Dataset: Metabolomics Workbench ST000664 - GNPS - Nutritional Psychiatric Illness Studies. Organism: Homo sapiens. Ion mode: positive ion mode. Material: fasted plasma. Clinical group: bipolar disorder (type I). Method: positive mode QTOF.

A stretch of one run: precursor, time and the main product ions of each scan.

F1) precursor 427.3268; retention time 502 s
118.921  3
136.930  2
162.947  16
180.961  2
184.075  4
222.021  5
232.993  2
240.028  2
264.268  11
383.154  2
406.331  2
418.322  24
418.816  3
427.327  100

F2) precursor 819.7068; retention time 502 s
184.073  14
185.076  5
186.078  5
187.079  1
761.585  10
764.607  1
778.604  2
801.676  3
801.704  2
815.697  4
816.688  1
816.725  1
817.724  1
819.710  100

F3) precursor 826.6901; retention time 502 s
184.073  29
654.612  14
655.604  1
685.611  1
768.586  2
778.605  34
779.594  2
797.679  2
815.697  100
816.710  6

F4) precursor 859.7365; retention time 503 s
184.073  16
756.553  1
756.582  1
801.679  100
815.705  2

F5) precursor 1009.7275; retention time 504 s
184.073  12
797.692  1
815.698  100
1009.723  22

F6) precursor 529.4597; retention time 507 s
147.043  24
165.054  27
195.035  10
203.105  16
221.117  46
259.169  62
277.173  9
335.222  15
335.248  7
473.382  12
473.407  22
529.456  100

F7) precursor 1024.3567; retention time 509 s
264.269  1
427.331  2
427.824  2
632.630  1
725.594  56
726.015  2
726.098  100
726.598  2
829.724  1
830.700  1
830.724  3
1024.365  66

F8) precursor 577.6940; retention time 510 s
195.035  100
247.242  42

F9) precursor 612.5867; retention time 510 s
71.091  2
97.101  1
121.108  2
264.269  27
313.274  57
339.288  54
356.070  1
357.078  2
499.117  2
577.518  100
579.538  4
595.533  9

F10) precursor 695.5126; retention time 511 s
295.193  11
313.204  2
323.225  20
341.233  4
351.221  2
369.228  1
379.253  3
397.272  1
575.472  1
579.461  2
579.521  2
580.536  24
635.489  42
695.512  100

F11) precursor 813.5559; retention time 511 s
125.000  2
184.074  77
217.018  63
264.268  6
265.272  4
615.625  5
619.525  100
632.630  3
633.633  12
795.681  34
813.551  43

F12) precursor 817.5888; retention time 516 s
116.968  2
184.074  100
185.077  17
186.078  6
195.036  44
759.571  5
799.696  4
815.090  3
817.590  11

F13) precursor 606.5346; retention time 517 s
265.255  6
266.284  84
284.295  12
340.357  32
588.608  100

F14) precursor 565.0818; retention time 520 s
116.969  3
195.036  27
268.953  3
294.998  1
310.995  5
329.006  14
353.041  3
371.055  100
565.087  9

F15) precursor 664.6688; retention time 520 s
59.063  15
278.286  2
279.289  2
369.346  1
495.275  2
496.276  2
552.330  1
608.394  1
628.620  2
628.635  2
629.542  5
646.640  17
647.551  5
664.669  100

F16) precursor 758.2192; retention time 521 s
147.068  1
184.073  12
207.033  1
221.083  3
281.053  13
295.104  2
299.063  2
341.019  6
355.072  7
415.037  5
429.092  8
503.108  11
741.178  1
758.217  100

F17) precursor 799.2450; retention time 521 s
59.063  3
184.075  2
217.018  55
393.037  3
411.047  100
587.060  7
605.074  30
781.061  1
781.089  2
799.248  29

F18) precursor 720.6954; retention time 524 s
59.062  9
184.073  4
264.267  2
317.209  1
369.353  5
579.536  28
605.547  4
635.544  3
644.612  2
644.644  1
685.547  1
703.589  1
718.377  1
720.694  100

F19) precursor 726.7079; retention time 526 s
59.064  14
370.343  5
370.365  5
372.353  5
453.371  17
543.497  10
551.526  4
650.625  6
658.609  6
667.498  19
668.618  6
668.649  9
690.671  6
726.705  100

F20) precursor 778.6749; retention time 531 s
100.111  9
193.016  4
221.050  22
239.063  9
461.297  5
473.311  7
473.335  19
491.351  22
704.556  5
713.589  7
725.618  10
743.630  100
743.674  12
761.602  12

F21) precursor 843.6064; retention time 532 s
59.064  3
184.073  100
217.018  24
218.021  7
219.024  3
647.562  3
648.556  11
649.565  37
723.546  8
724.535  3
783.568  4
785.593  4
825.715  5
843.600  79

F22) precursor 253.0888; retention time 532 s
59.063  43
88.937  2
114.952  3
116.969  70
134.980  6
152.990  3
195.037  100
253.091  11

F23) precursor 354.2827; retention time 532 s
59.052  17
87.043  6
103.076  39
119.067  7
163.127  7
175.132  35
175.204  5
195.032  4
232.981  6
233.990  7
293.001  6
337.233  6
337.259  6
354.283  100

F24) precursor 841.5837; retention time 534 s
184.072  3
217.017  54
647.553  100
783.563  1
823.729  1
841.584  78

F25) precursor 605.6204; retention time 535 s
57.072  10
217.019  100
411.030  7
411.054  82
412.044  27

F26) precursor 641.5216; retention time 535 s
195.034  12
195.046  2
253.088  6
339.296  7
340.299  3
341.306  28
371.055  22
389.060  1
390.100  2
393.434  1
565.077  6
606.549  39
607.566  100
623.647  4

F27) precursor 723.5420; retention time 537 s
323.225  29
341.236  6
341.301  1
379.251  4
397.258  2
603.494  1
607.484  1
663.520  46
681.532  2
706.500  2
723.541  100

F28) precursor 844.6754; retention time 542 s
116.968  4
184.074  14
185.075  2
195.036  63
632.634  5
647.562  1
649.563  1
650.571  3
672.627  1
703.662  1
784.474  2
786.598  12
841.997  1
844.673  100

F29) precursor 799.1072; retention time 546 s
217.018  53
393.033  3
411.046  100
587.062  6
605.076  30
781.080  2
799.104  20

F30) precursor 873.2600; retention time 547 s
59.063  5
184.073  5
195.031  1
195.042  1
648.562  1
686.633  1
811.498  1
812.586  1
813.546  1
815.703  4
837.553  2
873.264  100

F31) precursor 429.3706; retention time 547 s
116.968  2
137.094  2
149.095  3
163.112  5
165.091  24
177.090  3
191.105  3
195.035  6
205.124  3
219.135  3
303.228  2
371.056  12
383.334  2
429.375  100

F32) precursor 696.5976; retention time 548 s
293.212  9
310.314  7
311.227  10
339.291  20
341.305  12
369.352  100
579.532  10
581.547  54
660.654  7
661.595  9
678.666  36
678.699  10
679.557  18
696.603  70

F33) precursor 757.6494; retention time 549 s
59.064  5
184.074  5
184.086  1
484.372  1
613.887  4
672.630  8
675.646  5
699.517  3
721.469  1
721.505  2
757.646  100

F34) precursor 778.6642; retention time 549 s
193.014  4
209.014  6
221.051  12
473.328  18
479.314  4
489.318  4
491.337  13
725.608  14
731.586  13
743.623  100
760.634  4
761.608  7
761.636  13
778.659  100

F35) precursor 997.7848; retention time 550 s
59.064  1
165.091  2
307.302  2
427.354  1
429.371  100
430.381  12
445.366  33
488.432  5
503.421  3
504.425  2
921.750  2
997.780  87

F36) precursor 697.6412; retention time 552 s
59.063  100
339.289  34
340.299  29
341.301  25
342.306  23
369.348  55
370.356  47
381.319  18
382.317  44
582.540  82
679.613  13
679.664  18
679.695  20
680.568  30

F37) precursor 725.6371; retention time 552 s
59.063  19
60.067  1
100.113  2
195.031  1
257.214  1
324.228  1
370.365  1
542.486  2
665.518  2
666.493  3
708.592  1
723.278  1
725.640  100

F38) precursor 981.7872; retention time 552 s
429.372  74
430.380  9
445.368  15
463.367  2
488.424  2
503.405  3
504.427  2
647.555  2
787.604  6
787.629  4
787.658  2
787.687  2
923.732  9
981.790  100

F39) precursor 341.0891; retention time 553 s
59.065  9
95.084  9
144.045  16
152.059  30
165.070  14
167.077  15
171.059  9
215.026  14
220.995  11
243.108  19
259.067  100
265.082  16
280.926  20
281.054  36

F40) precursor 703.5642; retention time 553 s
184.073  14
195.099  1
317.216  2
335.220  2
370.362  1
495.239  1
509.300  1
563.453  2
614.460  4
615.471  10
685.551  9
686.579  1
701.327  1
703.568  100

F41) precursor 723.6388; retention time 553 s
59.063  20
323.223  9
341.216  1
370.346  1
379.246  1
521.456  1
564.508  4
608.558  3
647.636  2
663.520  14
665.674  2
706.487  2
706.529  1
723.638  100

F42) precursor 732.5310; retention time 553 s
59.063  1
107.965  5
184.072  9
195.037  1
329.238  2
337.239  2
337.267  2
369.339  3
371.358  2
647.504  3
647.553  100
670.531  3
696.586  2
697.602  2

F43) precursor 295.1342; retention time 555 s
59.063  2
114.952  2
116.968  54
134.978  6
152.988  3
175.117  1
177.023  2
195.036  97
196.039  1
221.108  1
222.120  1
237.083  100
295.135  6

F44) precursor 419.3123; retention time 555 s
57.071  9
59.064  3
71.090  22
85.101  16
127.145  21
149.022  100
167.029  3
195.032  8
195.043  8
275.162  30
315.003  4
359.197  4
384.312  53

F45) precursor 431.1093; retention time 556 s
116.969  17
134.976  4
152.991  3
195.036  66
237.083  100
413.111  1
431.112  7

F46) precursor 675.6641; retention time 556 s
281.283  2
360.351  36
638.570  2
640.625  100
642.284  1
658.638  5
675.659  10

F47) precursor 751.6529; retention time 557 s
59.062  12
323.227  14
351.213  2
351.259  28
369.254  3
379.274  2
397.285  7
691.554  70
692.556  1
749.169  1
751.651  100

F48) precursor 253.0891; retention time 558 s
59.063  52
88.938  3
114.952  3
116.968  78
134.979  7
152.989  3
195.037  100
253.091  11

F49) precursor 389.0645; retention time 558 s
116.968  28
134.979  4
152.988  2
195.036  100
329.007  1
371.054  20
389.065  6

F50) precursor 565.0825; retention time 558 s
116.967  3
195.035  25
268.950  2
295.002  1
310.997  5
329.006  14
353.047  4
371.054  100
565.081  8

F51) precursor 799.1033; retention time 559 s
217.018  57
393.037  4
411.047  100
587.053  3
605.074  27
799.101  13

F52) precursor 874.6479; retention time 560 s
195.036  5
217.018  40
575.465  3
575.499  2
577.512  2
601.518  4
680.617  98
814.552  1
857.704  1
871.835  1
874.644  100

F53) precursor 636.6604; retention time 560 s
268.300  25
286.311  5
296.330  2
368.390  12
442.302  1
601.525  1
618.652  37
634.581  2
636.660  100

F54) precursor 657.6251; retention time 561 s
309.037  4
310.051  4
356.285  9
359.347  22
371.359  4
383.308  8
384.345  4
440.385  13
552.503  12
592.373  17
622.582  17
639.398  2
639.623  100
657.635  3

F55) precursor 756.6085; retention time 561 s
100.113  1
184.071  3
337.241  26
355.257  3
369.348  1
397.280  1
397.301  2
416.304  1
523.461  1
696.587  37
714.579  1
714.596  3
756.605  100

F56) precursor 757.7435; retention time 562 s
83.086  2
100.113  37
184.073  5
337.239  8
338.246  6
355.253  1
360.352  2
398.307  1
675.594  35
675.631  3
697.579  21
697.608  7
722.607  1
757.745  100

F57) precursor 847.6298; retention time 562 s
59.063  6
116.968  6
184.073  2
195.036  100
221.090  3
295.103  2
296.097  4
430.385  3
680.617  24
681.627  4
682.632  5
787.557  4
789.612  4
789.644  5

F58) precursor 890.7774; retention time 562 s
573.486  12
575.502  7
577.513  18
590.484  9
591.488  14
592.501  10
593.504  11
599.500  12
601.516  10
603.525  9
617.499  8
855.738  59
873.741  11
890.770  100

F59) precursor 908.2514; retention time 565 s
221.085  2
281.050  2
341.017  2
342.017  1
355.070  6
356.070  3
357.066  4
429.086  7
430.087  4
431.087  7
597.485  13
599.500  11
891.708  4
908.256  100

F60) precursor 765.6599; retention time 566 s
59.063  5
184.074  6
465.398  2
466.383  3
466.406  2
467.401  10
576.500  3
578.524  7
580.536  20
680.618  51
689.592  6
705.577  4
707.569  2
765.669  100

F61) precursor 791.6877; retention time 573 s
59.064  6
184.073  9
469.417  2
522.454  3
548.471  4
576.495  3
606.554  12
757.549  4
757.580  4
773.542  13
773.568  4
773.763  4
774.670  2
791.682  100

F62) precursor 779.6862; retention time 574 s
59.063  12
209.008  1
221.046  1
237.043  1
473.336  1
474.334  3
491.339  1
492.335  1
726.584  1
744.621  13
761.651  1
762.631  2
762.660  1
779.682  100

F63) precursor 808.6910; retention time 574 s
184.071  11
509.411  3
521.443  6
535.432  4
547.468  3
549.483  11
577.517  100
603.534  3
625.518  9
749.508  14
750.629  3
773.626  5
791.677  5
808.684  74

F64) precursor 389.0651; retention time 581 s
116.968  30
134.978  4
152.990  2
195.036  100
310.996  1
329.006  2
371.056  21
389.064  7

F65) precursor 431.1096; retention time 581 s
116.968  16
134.978  3
195.035  68
237.083  100
431.111  9

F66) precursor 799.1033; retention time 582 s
217.018  59
393.042  3
409.720  1
409.738  1
411.044  100
542.491  1
587.068  4
605.074  33
781.082  3
795.633  2
795.669  1
799.096  11

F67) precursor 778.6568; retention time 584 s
221.049  18
473.328  22
479.413  38
481.424  89
505.422  28
507.436  41
519.441  63
533.454  35
535.473  22
547.468  29
561.491  56
575.507  38
743.621  100
761.625  22

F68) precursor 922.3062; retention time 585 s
59.059  21
59.066  17
221.089  100
225.042  27
239.095  28
283.052  15
295.106  82
296.120  23
369.121  39
370.112  35
371.115  48
837.658  39
869.173  53
905.291  54

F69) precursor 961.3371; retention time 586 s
59.062  14
184.069  6
431.309  5
473.328  5
517.349  19
649.511  17
961.329  100

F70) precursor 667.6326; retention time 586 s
59.063  32
60.071  1
173.095  1
369.339  3
369.351  13
370.361  5
667.625  100

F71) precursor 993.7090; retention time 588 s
116.969  7
195.035  100
647.499  6
648.487  6
648.512  10
672.506  4
799.687  3
847.636  2
847.668  4
848.647  3
848.690  4
933.649  4
976.751  8
993.706  98

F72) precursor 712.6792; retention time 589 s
313.277  1
341.303  12
411.382  13
439.365  1
439.410  1
467.415  1
675.460  1
677.641  100
712.678  13

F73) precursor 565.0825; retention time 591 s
116.967  3
195.036  23
268.954  4
310.996  4
329.007  10
353.042  4
371.056  100
565.081  9

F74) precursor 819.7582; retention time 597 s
519.441  34
520.444  56
521.456  64
522.459  100
545.456  17
546.460  34
547.472  25
548.475  49
573.487  23
574.491  55
576.506  27
601.519  25
602.522  70
802.698  25

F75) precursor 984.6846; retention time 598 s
195.038  2
430.376  2
587.473  3
599.498  3
621.491  1
638.496  1
823.668  4
850.697  3
899.706  100
902.724  5
925.683  14
926.735  3
940.686  2
984.682  75

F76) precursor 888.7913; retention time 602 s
59.063  1
313.274  1
571.468  1
573.484  2
575.502  8
577.518  100
589.483  3
599.500  1
601.518  4
603.533  1
615.498  4
853.727  2
871.734  20

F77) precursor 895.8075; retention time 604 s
549.487  42
550.491  60
573.487  48
574.491  85
575.504  56
576.506  100
597.485  24
598.491  42
599.501  27
600.505  35
621.488  23
622.490  56
624.502  29
878.730  85

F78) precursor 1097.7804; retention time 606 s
116.968  4
184.070  2
195.036  100
599.493  2
901.690  1
901.730  4
902.703  3
902.729  11
903.729  77
925.721  1

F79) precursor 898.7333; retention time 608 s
261.221  4
263.237  4
339.288  3
597.487  11
598.490  36
599.498  65
600.506  91
601.509  100
602.521  44
603.525  47
863.739  11
880.741  4
881.747  93
895.885  4

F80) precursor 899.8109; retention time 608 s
59.063  10
263.235  3
597.488  4
598.488  18
599.496  43
600.503  75
601.509  100
602.514  98
603.525  43
604.526  33
864.741  9
881.745  4
882.751  94
896.885  4

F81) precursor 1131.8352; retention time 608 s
59.064  4
195.036  20
221.088  3
253.089  100
281.051  2
341.022  2
355.074  3
429.082  2
431.093  3
599.499  3
901.720  34
937.745  3
937.794  19
1114.647  2

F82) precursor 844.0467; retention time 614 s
184.071  16
523.480  9
544.509  6
544.542  50
544.560  31
546.555  100
547.467  66
571.474  19
577.523  87
826.784  38
827.725  69

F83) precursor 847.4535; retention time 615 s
547.471  43
548.474  60
549.486  76
550.489  100
551.502  11
552.505  17
573.486  57
574.490  88
575.503  45
576.505  72
578.518  9
601.517  35
602.521  64
830.729  27

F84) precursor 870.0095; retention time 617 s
147.111  19
259.198  13
261.221  38
572.471  19
572.571  65
574.498  28
575.517  42
596.480  66
597.480  19
597.505  71
599.493  100
602.521  19
811.610  22
834.768  22

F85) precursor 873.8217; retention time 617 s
263.238  11
573.486  34
574.490  49
575.500  82
576.503  100
577.517  27
578.520  39
599.501  65
600.504  90
601.519  23
602.519  42
838.736  16
856.743  92
870.968  8

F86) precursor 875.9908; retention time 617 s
574.490  12
575.498  34
576.504  73
577.509  100
578.513  87
579.525  16
580.528  11
599.502  9
600.506  35
601.509  69
602.513  67
603.524  14
604.527  13
858.751  65

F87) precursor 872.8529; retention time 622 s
261.222  7
263.238  6
287.237  6
313.275  13
551.503  62
573.487  50
575.501  99
577.518  57
599.502  100
601.517  30
603.534  5
837.730  9
855.741  61
869.959  5

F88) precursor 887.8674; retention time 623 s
576.505  6
587.503  24
588.507  45
589.518  57
590.521  100
592.536  9
599.503  26
600.506  52
601.519  20
602.522  42
604.538  4
614.518  8
852.748  6
870.762  51

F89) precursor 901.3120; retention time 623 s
577.515  40
578.521  99
579.525  100
596.856  32
600.505  63
601.510  89
602.520  76
603.524  75
604.530  34
626.520  33
627.525  39
883.764  62
884.766  28
901.314  68

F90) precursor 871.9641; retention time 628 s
551.500  22
573.491  33
574.487  68
575.506  100
576.489  31
576.510  33
598.488  51
599.486  27
599.504  39
600.497  56
813.602  20
813.680  17
854.727  46
854.820  18

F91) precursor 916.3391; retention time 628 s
59.063  4
610.872  11
611.878  88
612.885  81
613.891  38
614.895  4
913.395  2
916.336  100
